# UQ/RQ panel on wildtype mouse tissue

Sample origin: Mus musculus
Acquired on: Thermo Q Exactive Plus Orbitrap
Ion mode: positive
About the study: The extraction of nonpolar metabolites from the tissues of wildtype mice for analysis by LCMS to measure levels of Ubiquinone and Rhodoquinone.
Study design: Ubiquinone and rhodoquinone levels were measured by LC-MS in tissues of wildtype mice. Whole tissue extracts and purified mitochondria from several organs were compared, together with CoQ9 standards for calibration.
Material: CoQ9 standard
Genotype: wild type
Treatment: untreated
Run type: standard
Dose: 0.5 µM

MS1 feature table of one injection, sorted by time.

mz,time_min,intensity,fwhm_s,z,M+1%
793.575,8.35,2.2e4,3,-,-
729.424,8.35,2.1e4,5,-,-
853.721,8.35,1.9e4,6,-,-
659.526,8.35,1.7e4,4,-,-
930.664,8.36,2.5e4,5,-,-
645.451,8.36,2.5e4,4,-,-
874.804,8.36,2.2e4,5,-,-
755.568,8.36,2.1e4,7,-,-
675.493,8.36,1.8e4,1,-,-
843.706,8.36,2.8e4,2,-,-
769.592,8.36,2.3e4,2,-,-
611.593,8.36,2.1e4,3,-,-
972.738,8.36,1.6e4,11,-,-
661.447,8.36,1.6e4,3,1,59
959.706,8.36,2.1e4,2,-,-
821.617,8.36,2.0e4,6,-,-
810.549,8.36,2.0e4,9,-,-
688.533,8.36,1.8e4,3,-,-
954.730,8.37,3.0e4,2,-,-
770.619,8.37,1.8e4,4,-,-
862.774,8.37,1.8e4,1,-,-
873.759,8.37,1.6e4,5,-,-
904.669,8.37,2.0e4,1,-,-
948.685,8.37,2.2e4,5,-,-
639.413,8.37,2.1e4,3,-,-
838.607,8.37,1.9e4,2,-,-
899.728,8.38,3.7e4,1,-,-
965.715,8.38,2.7e4,9,-,-
614.808,8.38,2.5e4,12,-,-
845.615,8.38,2.0e4,4,-,-
769.583,8.38,2.3e4,2,-,-
880.754,8.38,1.8e4,2,-,-
614.488,8.38,1.8e4,2,-,-
874.781,8.38,1.7e4,1,-,-
809.566,8.39,2.4e4,1,-,-
902.716,8.39,2.2e4,3,-,-
829.628,8.39,1.9e4,6,-,-
675.502,8.39,1.9e4,5,-,-
650.446,8.39,1.6e4,7,-,-
803.607,8.39,1.6e4,1,-,-
795.597,8.39,2.1e4,1,-,-
659.531,8.39,1.7e4,2,-,-
770.606,8.39,1.6e4,3,-,-
755.576,8.39,1.7e4,2,-,-
956.729,8.39,1.7e4,3,-,-
963.733,8.40,2.7e4,2,1,51
969.738,8.40,2.6e4,1,-,-
783.613,8.40,2.6e4,2,-,-
800.578,8.40,2.3e4,9,-,-
786.578,8.40,2.2e4,2,-,-
874.807,8.40,2.2e4,2,-,-
844.713,8.40,1.6e4,2,-,-
772.593,8.40,1.6e4,2,-,-
945.717,8.40,3.6e4,3,-,-
890.659,8.40,3.5e4,5,-,-
926.700,8.40,3.5e4,1,-,-
967.712,8.40,3.1e4,3,-,-
950.684,8.40,3.1e4,13,-,-
888.776,8.40,3.0e4,2,-,-
835.573,8.40,2.8e4,2,-,-
827.608,8.40,2.6e4,2,-,-
954.739,8.40,2.6e4,2,-,-
961.704,8.40,2.3e4,2,-,-
803.596,8.40,2.3e4,44,-,-
600.471,8.40,2.3e4,117,-,-
829.620,8.40,2.2e4,4,-,-
812.617,8.40,2.1e4,7,-,-
902.696,8.40,2.1e4,1,-,-
957.710,8.40,2.1e4,3,1,69
878.749,8.40,2.0e4,3,-,-
851.602,8.40,1.7e4,4,-,-
796.653,8.40,1.6e4,1,-,-
928.712,8.40,3.6e4,5,-,-
901.681,8.40,2.9e4,1,-,-
649.446,8.40,2.9e4,4,-,-
679.479,8.40,2.7e4,22,-,-
952.716,8.40,2.6e4,2,-,-
605.416,8.40,2.5e4,3,-,-
955.725,8.40,2.5e4,1,-,-
757.597,8.40,2.5e4,2,-,-
802.596,8.40,2.5e4,9,-,-
672.534,8.40,2.3e4,16,-,-
723.506,8.40,2.2e4,17,-,-
794.591,8.40,1.8e4,2,-,-
845.602,8.40,1.7e4,3,-,-
904.676,8.40,2.5e4,1,-,-
639.418,8.40,2.3e4,2,-,-
766.526,8.40,2.3e4,12,-,-
721.499,8.40,1.7e4,5,-,-
747.548,8.40,1.7e4,3,-,-
691.500,8.40,1.7e4,3,-,-
674.498,8.40,1.6e4,4,-,-
748.550,8.40,1.6e4,15,-,-
845.618,8.41,1.8e4,2,-,-
614.480,8.41,1.7e4,4,-,-
968.720,8.41,1.6e4,3,-,-
776.577,8.41,1.8e4,8,-,-
825.584,8.41,3.2e4,4,-,-
890.792,8.41,2.0e4,2,-,-
631.477,8.41,1.9e4,2,-,-
